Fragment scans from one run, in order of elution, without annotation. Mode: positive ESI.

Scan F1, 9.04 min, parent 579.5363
top (> 50 %) at m/z 95.084; 99.047; 109.104; 117.076; 157.120; 179.177; 216.920; 243.188; 335.223; 576.497; 577.361.
high (15–50 %) at m/z 283.087; 354.257; 538.975; 562.050; 575.490.

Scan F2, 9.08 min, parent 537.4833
top (> 50 %) at m/z 282.275.
high (15–50 %) at m/z 85.100; 97.110; 201.931; 218.804; 225.036; 229.137; 261.901; 281.839; 282.241; 289.113; 301.308; 313.167; 327.199; 335.162; 336.783; 489.830; 517.351; 517.488; 535.246; 535.307; 535.551.
mid (4–15 %) at m/z 190.901; 299.317; 439.133; 483.207; 535.396.

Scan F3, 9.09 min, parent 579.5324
top (> 50 %) at m/z 579.531.
high (15–50 %) at m/z 95.087; 241.105.
mid (4–15 %) at m/z 99.050; 111.116; 250.959; 270.982; 272.963; 279.188; 333.279; 358.299; 435.178; 503.274; 536.471; 544.436; 565.019; 577.846.

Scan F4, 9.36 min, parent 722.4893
top (> 50 %) at m/z 439.206; 495.257; 551.325; 551.508; 663.454; 664.456.
high (15–50 %) at m/z 87.043; 163.182; 261.972; 287.129; 307.109; 324.070; 327.082; 380.789; 383.147; 386.297; 440.184; 495.290; 496.261; 496.306; 523.421; 550.330; 552.330; 552.364; 607.394; 608.279; 608.393; 685.425.

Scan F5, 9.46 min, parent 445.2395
top (> 50 %) at m/z 445.243.
high (15–50 %) at m/z 293.170; 399.229.
mid (4–15 %) at m/z 382.200; 398.902; 442.318; 443.322.

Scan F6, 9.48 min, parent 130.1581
top (> 50 %) at m/z 130.158.
high (15–50 %) at m/z 93.059.

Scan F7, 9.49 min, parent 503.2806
top (> 50 %) at m/z 503.285.
high (15–50 %) at m/z 252.944; 357.200; 400.239; 437.970.
mid (4–15 %) at m/z 247.159; 399.250; 413.224; 468.192.

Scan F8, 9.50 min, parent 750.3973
top (> 50 %) at m/z 709.383.
high (15–50 %) at m/z 579.531; 710.383; 711.377.
mid (4–15 %) at m/z 471.158; 580.526; 693.340; 695.345; 711.315; 712.380; 750.403.
low (≤ 4 %) at m/z 109.094; 208.841; 225.162; 253.065; 257.072; 261.161; 315.063; 333.056; 355.314; 393.210; 447.157; 581.551; 633.511; 693.457; 694.356; 709.260; 713.387.

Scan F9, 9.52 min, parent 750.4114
top (> 50 %) at m/z 709.378; 710.383; 711.379.
high (15–50 %) at m/z 579.537; 712.354.
mid (4–15 %) at m/z 387.214; 487.180; 580.537; 655.305; 693.355; 694.348; 695.351; 711.216; 712.385.
low (≤ 4 %) at m/z 255.070; 264.182; 388.206; 449.143; 473.173; 474.154; 488.195; 505.172; 579.292; 579.434; 581.539; 631.428; 653.322; 747.548.

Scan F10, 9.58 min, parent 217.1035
top (> 50 %) at m/z 135.925; 176.951; 178.093.

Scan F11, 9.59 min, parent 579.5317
top (> 50 %) at m/z 579.537.
mid (4–15 %) at m/z 80.947; 188.023; 279.270; 299.245; 341.309; 358.086; 369.842; 416.986; 459.481; 472.992; 505.105.
low (≤ 4 %) at m/z 577.480.

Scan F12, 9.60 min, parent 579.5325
top (> 50 %) at m/z 579.531.
high (15–50 %) at m/z 179.169; 216.117; 437.270; 445.093.
mid (4–15 %) at m/z 109.092; 207.204; 271.120; 306.234; 357.050; 560.412; 565.498.

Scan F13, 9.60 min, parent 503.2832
top (> 50 %) at m/z 503.285.
high (15–50 %) at m/z 123.029; 501.386.
mid (4–15 %) at m/z 249.143; 329.186; 333.850; 363.104; 457.256; 458.272; 501.191.
low (≤ 4 %) at m/z 377.412.

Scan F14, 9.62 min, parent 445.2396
top (> 50 %) at m/z 445.240.
high (15–50 %) at m/z 153.094; 183.060; 219.184; 429.082.
mid (4–15 %) at m/z 191.072; 265.192; 298.044; 371.230; 375.963; 399.250; 415.103.

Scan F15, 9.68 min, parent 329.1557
top (> 50 %) at m/z 329.156.
high (15–50 %) at m/z 183.063; 281.884.
mid (4–15 %) at m/z 125.071; 162.892; 251.197; 263.892; 281.902; 284.239; 285.169.

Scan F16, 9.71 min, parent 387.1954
top (> 50 %) at m/z 387.200.
high (15–50 %) at m/z 121.104; 273.077; 342.209; 385.256.
mid (4–15 %) at m/z 137.136; 187.008; 241.151; 285.121; 326.103; 329.162; 341.039; 371.228; 385.135; 385.206.
low (≤ 4 %) at m/z 341.307.

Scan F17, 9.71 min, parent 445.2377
top (> 50 %) at m/z 445.239.
high (15–50 %) at m/z 206.914; 278.189; 283.161; 368.200; 443.319.
mid (4–15 %) at m/z 293.103; 399.255; 428.993; 443.203.

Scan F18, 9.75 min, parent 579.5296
top (> 50 %) at m/z 579.528.
mid (4–15 %) at m/z 95.081; 96.085; 97.102; 123.111; 125.126; 225.206; 234.973; 295.125; 377.222; 381.316; 411.012; 495.403; 534.936; 560.514; 564.157; 577.107.
low (≤ 4 %) at m/z 265.144; 373.089; 545.948.

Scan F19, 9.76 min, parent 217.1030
top (> 50 %) at m/z 217.104.
high (15–50 %) at m/z 151.940; 215.126.
mid (4–15 %) at m/z 144.001.

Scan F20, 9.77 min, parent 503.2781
top (> 50 %) at m/z 503.278.
high (15–50 %) at m/z 251.118; 400.247.
mid (4–15 %) at m/z 105.011; 181.078; 253.147; 262.898; 335.121; 337.090; 337.144; 338.805; 347.104; 423.003; 441.120; 443.212; 501.233; 501.267; 501.344.

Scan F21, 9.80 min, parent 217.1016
top (> 50 %) at m/z 217.098.
high (15–50 %) at m/z 85.066; 177.100; 192.968.
mid (4–15 %) at m/z 133.931.

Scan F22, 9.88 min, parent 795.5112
top (> 50 %) at m/z 795.509.
high (15–50 %) at m/z 198.969.
mid (4–15 %) at m/z 199.975; 216.985; 218.920; 224.875; 252.883; 281.123; 287.195; 299.267; 343.231; 365.179; 388.855; 394.818; 415.215; 423.186; 475.245; 497.171; 500.254; 531.294; 558.905; 574.909; 605.890; 630.026; 694.846; 755.700; 777.518; 793.428.

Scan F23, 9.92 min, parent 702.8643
top (> 50 %) at m/z 226.952.
high (15–50 %) at m/z 430.915.
mid (4–15 %) at m/z 158.959; 294.932; 304.901; 362.926; 366.879; 394.885; 416.738; 418.854; 430.876; 431.471; 498.865; 566.899; 645.005; 648.729; 698.852.
low (≤ 4 %) at m/z 536.777.

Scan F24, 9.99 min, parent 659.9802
top (> 50 %) at m/z 659.990.
high (15–50 %) at m/z 151.933; 248.904; 323.913; 406.793; 415.660; 468.742.
mid (4–15 %) at m/z 188.914; 302.966; 318.839; 319.814; 596.733; 618.720; 657.907; 657.963.

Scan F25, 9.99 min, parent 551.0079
top (> 50 %) at m/z 115.960; 133.971; 214.910; 408.847; 519.010; 527.993.
high (15–50 %) at m/z 95.009; 117.946; 134.968; 165.940; 176.955; 192.905; 232.920; 242.911; 246.882; 258.955; 268.923; 316.850; 322.915; 410.690; 431.465; 432.926; 439.982; 442.865; 451.946; 502.926; 503.031; 519.472.

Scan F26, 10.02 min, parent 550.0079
top (> 50 %) at m/z 115.961; 133.969; 184.951; 229.919; 526.988.
high (15–50 %) at m/z 113.969; 166.938; 175.985; 177.988; 245.931; 248.910; 248.981; 259.928; 267.991; 320.926; 321.931; 339.933; 346.837; 362.836; 369.997; 396.698; 429.956; 433.942; 453.967; 454.938; 525.976; 527.503; 544.941.

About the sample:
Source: Staphylococcus aureus
Mass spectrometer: maXis
Sample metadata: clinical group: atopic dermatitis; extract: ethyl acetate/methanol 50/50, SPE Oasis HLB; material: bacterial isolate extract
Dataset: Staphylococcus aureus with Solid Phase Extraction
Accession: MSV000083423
